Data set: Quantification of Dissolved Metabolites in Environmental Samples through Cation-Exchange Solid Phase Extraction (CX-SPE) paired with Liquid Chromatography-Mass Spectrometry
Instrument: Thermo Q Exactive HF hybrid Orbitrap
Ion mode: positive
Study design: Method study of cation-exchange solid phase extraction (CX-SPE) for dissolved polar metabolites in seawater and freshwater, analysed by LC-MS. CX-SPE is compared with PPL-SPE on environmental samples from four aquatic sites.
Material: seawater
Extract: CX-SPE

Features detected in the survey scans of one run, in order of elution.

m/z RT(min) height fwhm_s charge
112.040 11.37 2.1e4 91 -
127.050 11.37 1.5e4 13 -
128.071 11.39 1.6e4 38 -
207.018 11.45 5.1e4 190 -
179.065 11.45 3.8e4 99 -
126.077 11.45 2.1e4 10 -
722.510 11.45 1.6e4 73 -
203.103 11.45 1.5e4 11 -
200.968 11.45 1.5e4 13 -
225.087 11.47 1.9e4 11 -
189.123 11.47 1.6e4 17 -
402.016 11.47 1.5e4 23 -
150.014 11.48 6.5e4 15 -
140.034 11.48 2.9e4 84 -
217.130 11.48 1.5e4 5 -
210.998 11.50 2.9e4 15 -
133.064 11.60 2.1e4 93 -
137.071 11.60 1.5e4 24 -
105.045 11.65 6.9e4 10 -
209.154 11.65 2.0e4 94 -
130.098 11.65 1.7e4 6 -
86.097 11.65 1.5e4 24 -
160.108 11.68 1.6e4 18 -
130.050 11.73 5.5e4 10 -
106.053 11.73 4.0e4 75 -
192.025 11.73 2.3e4 17 -
275.278 11.73 1.6e4 44 -
245.079 11.74 5.1e4 148 -
84.045 11.74 3.9e4 22 -
214.006 11.74 1.8e4 7 -
279.903 11.76 1.9e4 65 -
316.014 11.76 1.6e4 10 -
76.040 11.78 1.2e5 19 -
144.077 11.78 5.7e4 12 -
120.003 11.78 2.1e4 18 -
103.051 11.79 8.8e4 10 -
396.917 11.79 2.3e4 72 -
222.950 11.79 1.8e4 18 -
93.034 11.79 1.7e4 67 -
227.200 11.79 1.7e4 25 -
365.106 11.81 7.4e4 43 -
323.057 11.81 6.3e4 726 -
136.994 11.81 2.0e4 12 -
369.101 11.82 1.6e4 9 -
117.066 11.84 9.6e4 12 -
114.103 11.84 3.0e4 7 -
101.060 11.84 2.1e4 16 -
148.112 11.89 1.5e4 44 -
165.991 11.91 1.5e4 109 -
382.877 11.92 2.6e4 65 -
356.881 11.94 3.3e4 66 -
176.103 11.95 1.2e5 16 -
360.150 11.95 3.7e4 45 -
206.103 11.95 1.7e4 18 -
397.974 11.95 1.5e4 41 -
227.198 11.95 1.5e4 17 -
105.045 11.97 6.7e4 57 -
360.852 11.99 1.5e4 34 -
102.067 12.00 6.7e4 4 -
99.092 12.00 4.5e4 5 -
86.072 12.00 2.0e4 51 -
139.098 12.00 1.9e4 59 -
127.050 12.00 1.8e4 13 -
160.108 12.00 1.7e4 5 -
141.066 12.00 1.5e4 24 -
113.108 12.02 7.5e4 5 -
115.964 12.02 1.8e4 30 -
152.118 12.02 1.6e4 5 -
84.081 12.02 1.6e4 17 -
137.107 12.02 1.5e4 44 -
134.045 12.04 8.9e4 17 -
178.009 12.04 3.5e4 17 -
199.991 12.04 2.3e4 16 -
131.163 12.04 2.0e4 79 -
335.978 12.04 1.9e4 198 -
452.322 12.04 1.8e4 560 -
399.891 12.04 1.7e4 64 -
678.996 12.04 1.6e4 87 -
144.081 12.04 1.5e4 9 -
338.870 12.05 2.1e4 61 -
88.040 12.05 1.9e4 19 -
126.078 12.07 2.5e4 68 -
198.085 12.08 5.1e4 18 -
93.034 12.08 1.5e4 99 -
203.114 12.08 1.5e4 10 -
92.071 12.10 3.0e4 389 -
232.912 12.12 1.7e4 46 -
278.903 12.13 1.1e5 74 -
400.888 12.13 6.0e4 111 -
194.997 12.13 2.4e4 191 -
122.060 12.13 1.6e4 208 -
322.867 12.15 2.4e4 60 -
280.900 12.15 1.7e4 31 -
438.830 12.16 1.7e4 24 -
108.081 12.16 1.6e4 34 -
114.103 12.18 1.9e4 10 -
160.072 12.18 1.6e4 19 -
118.062 12.20 1.1e5 9 -
294.952 12.20 6.3e4 247 -
139.988 12.20 4.7e4 188 -
336.862 12.20 2.3e4 80 -
304.175 12.20 1.5e4 38 -
218.936 12.21 7.7e4 100 -
140.959 12.21 7.0e4 108 -
296.045 12.23 1.7e4 10 -
201.033 12.25 3.0e4 11 -
190.082 12.26 2.1e4 12 -
378.863 12.28 2.4e4 65 -
131.126 12.28 1.7e4 29 -
466.991 12.30 1.6e4 17 -
80.948 12.31 9.8e4 264 -
300.885 12.33 7.2e4 68 -
133.063 12.33 1.8e4 16 -
146.926 12.33 1.6e4 26 -
167.154 12.33 1.5e4 10 -
276.895 12.36 2.0e4 81 -
102.034 12.36 1.6e4 17 -
150.091 12.36 1.5e4 60 -
401.888 12.38 1.7e4 30 -
262.900 12.39 1.5e4 34 -
402.016 12.43 2.2e4 54 -
133.063 12.43 1.7e4 7 -
164.107 12.43 1.6e4 59 -
186.912 12.44 2.6e4 43 -
318.900 12.44 2.1e4 29 -
141.102 12.44 1.8e4 59 -
121.076 12.44 1.5e4 162 -
204.913 12.44 1.5e4 23 -
113.108 12.46 8.7e4 6 -
114.103 12.46 7.4e4 4 -
99.092 12.46 6.7e4 5 -
156.991 12.46 6.3e4 19 -
154.098 12.46 4.6e4 5 -
362.023 12.46 4.2e4 82 -
114.067 12.46 3.7e4 7 -
145.061 12.46 3.3e4 12 -
141.074 12.46 2.9e4 4 -
115.964 12.46 2.7e4 15 -
139.098 12.46 2.7e4 5 -
153.114 12.46 2.6e4 4 -
137.082 12.46 2.5e4 7 -
167.093 12.46 2.3e4 47 -
160.108 12.46 2.2e4 9 -
158.986 12.46 2.2e4 8 -
152.118 12.46 2.1e4 10 -
176.067 12.46 2.0e4 11 -
86.072 12.46 1.8e4 26 -
242.223 12.46 1.5e4 66 -
162.103 12.46 1.5e4 11 -
170.129 12.46 1.5e4 7 -
340.042 12.48 1.6e4 57 -
150.113 12.48 1.5e4 15 -
180.049 12.49 6.3e4 11 -
158.067 12.49 3.9e4 10 -
226.905 12.49 2.4e4 58 -
162.929 12.49 1.9e4 59 -
402.884 12.49 1.7e4 27 -
294.875 12.49 1.6e4 21 -
304.900 12.49 1.6e4 40 -
240.918 12.51 3.7e4 61 -
340.882 12.51 3.5e4 23 -
380.874 12.51 1.6e4 13 -
137.984 12.51 1.6e4 61 -
296.052 12.53 4.7e4 81 -
292.876 12.53 3.6e4 37 -
290.884 12.53 1.7e4 22 -
155.154 12.56 2.1e4 28 -
204.098 12.59 2.3e4 15 -
106.053 12.62 3.5e4 9 -
398.125 12.62 3.2e4 13 -
437.101 12.62 2.7e4 13 -
505.092 12.62 2.6e4 11 -
497.095 12.62 1.6e4 9 -
483.110 12.64 7.1e4 13 -
461.128 12.64 6.2e4 13 -
457.087 12.64 2.0e4 14 -
89.042 12.66 2.1e4 10 -
393.120 12.67 7.0e4 11 -
337.153 12.67 4.0e4 10 -
98.985 12.67 1.6e4 78 -
588.233 12.69 8.9e4 10 -
435.105 12.69 7.5e4 13 -
162.087 12.69 6.1e4 10 -
521.180 12.69 5.1e4 8 -
543.162 12.69 3.8e4 9 -
379.150 12.69 3.3e4 11 -
296.045 12.69 2.3e4 18 -
587.750 12.69 2.3e4 64 -
464.993 12.69 1.8e4 52 -
286.956 12.69 1.7e4 12 -
604.275 12.69 1.6e4 24 -
252.048 12.69 1.5e4 20 -
127.025 12.70 8.1e4 12 -
374.195 12.70 2.3e4 11 -
571.151 12.70 2.3e4 6 -
184.980 12.70 1.8e4 27 -
251.054 12.70 1.7e4 18 -
216.995 12.72 1.2e5 13 -
378.111 12.72 4.7e4 12 -
311.057 12.72 4.3e4 9 -
400.093 12.72 3.8e4 13 -
333.039 12.72 3.6e4 9 -
204.979 12.72 2.2e4 14 -
133.064 12.72 1.7e4 14 -
422.074 12.72 1.7e4 10 -
228.998 12.74 1.1e5 15 -
294.969 12.74 6.3e4 13 -
238.976 12.74 6.1e4 14 -
355.021 12.74 3.1e4 8 -
195.013 12.74 2.3e4 10 -
334.962 12.74 2.1e4 15 -
278.969 12.74 1.6e4 16 -
587.249 12.75 3.9e4 70 -
172.024 12.75 2.4e4 11 -
522.203 12.75 1.7e4 28 -
105.045 12.77 6.3e4 44 -
154.098 12.77 2.1e4 52 -
246.964 12.78 3.2e4 15 -
106.053 12.78 3.1e4 4 -
208.044 12.78 1.6e4 10 -
211.042 12.80 1.9e4 11 -
176.078 12.82 1.5e4 8 -
106.053 12.85 3.3e4 4 -
102.034 12.87 1.5e4 32 -
106.053 12.92 3.6e4 199 -
160.072 12.92 1.6e4 8 -
252.025 12.93 4.3e4 85 -
356.881 12.93 1.8e4 57 -
133.064 12.93 1.7e4 171 -
217.107 12.95 1.5e4 21 -
384.221 12.95 1.5e4 26 -
424.024 13.00 1.6e4 16 -
378.863 13.02 1.6e4 57 -
230.917 13.03 4.4e4 81 -
202.934 13.03 3.2e4 94 -
96.056 13.05 6.0e4 21 -
112.062 13.05 5.9e4 15 -
120.056 13.05 3.2e4 21 -
97.051 13.05 2.3e4 10 -
70.041 13.05 1.8e4 23 -
209.013 13.07 2.3e4 152 -
106.066 13.07 1.6e4 29 -
120.081 13.07 1.6e4 17 -
186.953 13.10 2.0e4 156 -
115.123 13.12 3.1e4 86 -
466.991 13.12 1.6e4 16 -
146.926 13.15 2.0e4 108 -
430.023 13.15 1.8e4 39 -
279.903 13.16 1.7e4 37 -
108.045 13.21 1.8e4 23 -
317.997 13.21 1.5e4 91 -
193.002 13.23 4.8e4 189 -
540.211 13.26 1.8e4 79 -
296.053 13.28 6.1e4 93 -
292.876 13.28 5.0e4 85 -
178.993 13.28 3.2e4 30 -
352.047 13.28 2.1e4 60 -
294.874 13.28 1.8e4 81 -
336.862 13.28 1.7e4 44 -
276.895 13.28 1.6e4 87 -
397.398 13.30 1.9e4 34 -
229.199 13.30 1.6e4 103 -
181.034 13.31 7.7e4 268 -
108.081 13.31 1.6e4 267 -
362.023 13.33 5.0e4 87 -
141.983 13.33 2.1e4 175 -
222.950 13.33 1.6e4 108 -
200.975 13.35 2.7e4 27 -
157.134 13.35 2.1e4 90 -
262.900 13.38 1.5e4 71 -
340.042 13.43 1.8e4 98 -
178.986 13.45 3.5e4 182 -
208.934 13.45 3.5e4 81 -
186.912 13.45 3.1e4 99 -
214.984 13.45 2.7e4 171 -
322.867 13.45 2.3e4 85 -
120.941 13.46 2.0e4 91 -
167.107 13.49 1.5e4 86 -
105.045 13.53 6.2e4 19 -
187.083 13.58 2.0e4 10 -
164.971 13.58 1.7e4 143 -
357.990 13.58 1.6e4 81 -
232.912 13.62 1.9e4 64 -
208.939 13.67 1.5e4 47 -
102.067 13.72 4.6e4 6 -
144.113 13.72 2.7e4 56 -
332.869 13.72 2.3e4 83 -
145.097 13.72 1.6e4 27 -
167.093 13.72 1.6e4 70 -
268.894 13.79 2.2e4 61 -
318.901 13.81 3.7e4 82 -
402.016 13.81 3.1e4 85 -
380.900 13.81 1.9e4 82 -
305.048 13.81 1.7e4 18 -
276.962 13.82 1.6e4 34 -
246.965 13.84 1.5e4 18 -
129.957 13.89 3.4e4 107 -
384.221 13.91 1.6e4 140 -
424.864 13.91 1.6e4 40 -
140.986 13.92 7.3e4 55 -
202.922 13.92 4.6e4 105 -
122.097 13.94 7.9e4 823 -
402.883 13.94 2.6e4 42 -
164.930 13.94 2.1e4 89 -
286.860 13.94 1.6e4 60 -
126.970 13.95 3.0e4 53 -
96.958 13.95 2.0e4 193 -
130.958 13.95 1.9e4 133 -
526.884 13.95 1.5e4 47 -
142.123 14.00 1.7e4 215 -
340.882 14.02 5.7e4 90 -
290.884 14.02 2.8e4 86 -
226.905 14.04 3.3e4 87 -
250.025 14.05 2.3e4 36 -
184.920 14.09 2.9e4 109 -
322.910 14.09 2.8e4 66 -
422.869 14.09 2.4e4 60 -
250.892 14.10 4.4e4 100 -
296.918 14.10 3.6e4 100 -
162.929 14.10 2.5e4 108 -
194.988 14.10 1.8e4 33 -
149.060 14.12 1.6e4 329 -
254.980 14.12 1.5e4 41 -
105.045 14.13 5.0e4 6 -
380.875 14.15 2.4e4 84 -
244.933 14.15 1.5e4 61 -
78.956 14.17 5.1e4 202 -
286.957 14.26 3.2e4 14 -
309.974 14.26 2.7e4 15 -
416.373 14.26 1.6e4 149 -
352.929 14.26 1.5e4 16 -
308.939 14.28 1.1e5 12 -
470.941 14.28 6.3e4 8 -
458.053 14.28 4.5e4 13 1
374.912 14.28 3.8e4 11 -
262.939 14.28 3.1e4 9 -
284.921 14.28 2.9e4 11 -
326.905 14.28 2.4e4 15 -
364.935 14.28 2.3e4 12 -
209.154 14.28 1.7e4 297 -
306.921 14.28 1.6e4 11 -
414.929 14.28 1.6e4 10 -
436.912 14.28 1.5e4 6 -
414.904 14.28 1.5e4 12 -
388.896 14.30 3.2e4 17 -
480.035 14.30 1.6e4 12 -
366.914 14.31 4.7e4 16 -
304.923 14.31 3.9e4 16 -
105.045 14.35 5.5e4 17 -
358.942 14.43 1.7e4 9 -
360.868 14.48 1.7e4 50 -
196.941 14.58 8.6e4 15 -
262.913 14.58 4.6e4 15 -
268.926 14.58 2.3e4 9 -
368.877 14.58 1.6e4 12 -
105.045 14.59 5.2e4 19 -
172.923 14.59 1.8e4 18 -
134.967 14.61 8.1e4 16 -
346.054 14.61 4.0e4 14 -
302.905 14.61 3.3e4 16 -
222.879 14.61 2.7e4 24 -
290.908 14.61 2.1e4 11 -
368.037 14.61 2.0e4 15 -
304.176 14.61 1.6e4 171 -
276.898 14.63 8.9e4 13 -
270.885 14.63 7.1e4 24 -
298.880 14.63 5.6e4 14 -
338.872 14.63 2.8e4 15 -
466.004 14.63 2.3e4 9 -
396.847 14.63 2.2e4 14 -
376.008 14.66 3.3e4 20 -
310.878 14.67 3.4e4 28 -
418.829 14.67 2.1e4 13 -
442.860 14.67 1.6e4 15 -
262.872 14.69 1.5e4 29 -
346.844 14.74 3.6e4 10 -
495.958 14.74 2.3e4 14 -
362.847 14.74 1.6e4 10 -
184.949 14.75 4.2e4 9 -
300.844 14.75 3.8e4 34 -
304.899 14.75 3.1e4 10 -
546.751 14.75 2.5e4 11 -
319.107 14.75 2.1e4 18 -
482.797 14.75 1.6e4 11 -
615.907 14.75 1.6e4 11 -
239.923 14.75 1.6e4 15 -
404.819 14.77 1.1e5 25 -
420.793 14.77 2.3e4 27 -
286.866 14.77 2.2e4 28 -
473.976 14.79 1.0e5 25 -
713.875 14.79 1.9e4 18 -
103.956 14.79 1.8e4 330 -
278.862 14.80 1.0e5 20 -
340.866 14.80 8.5e4 20 -
524.769 14.80 5.6e4 20 -
207.109 14.80 3.5e4 12 -
742.686 14.80 2.8e4 15 -
313.144 14.80 2.3e4 134 -
455.859 14.80 1.6e4 17 -
264.884 14.82 7.6e4 22 -
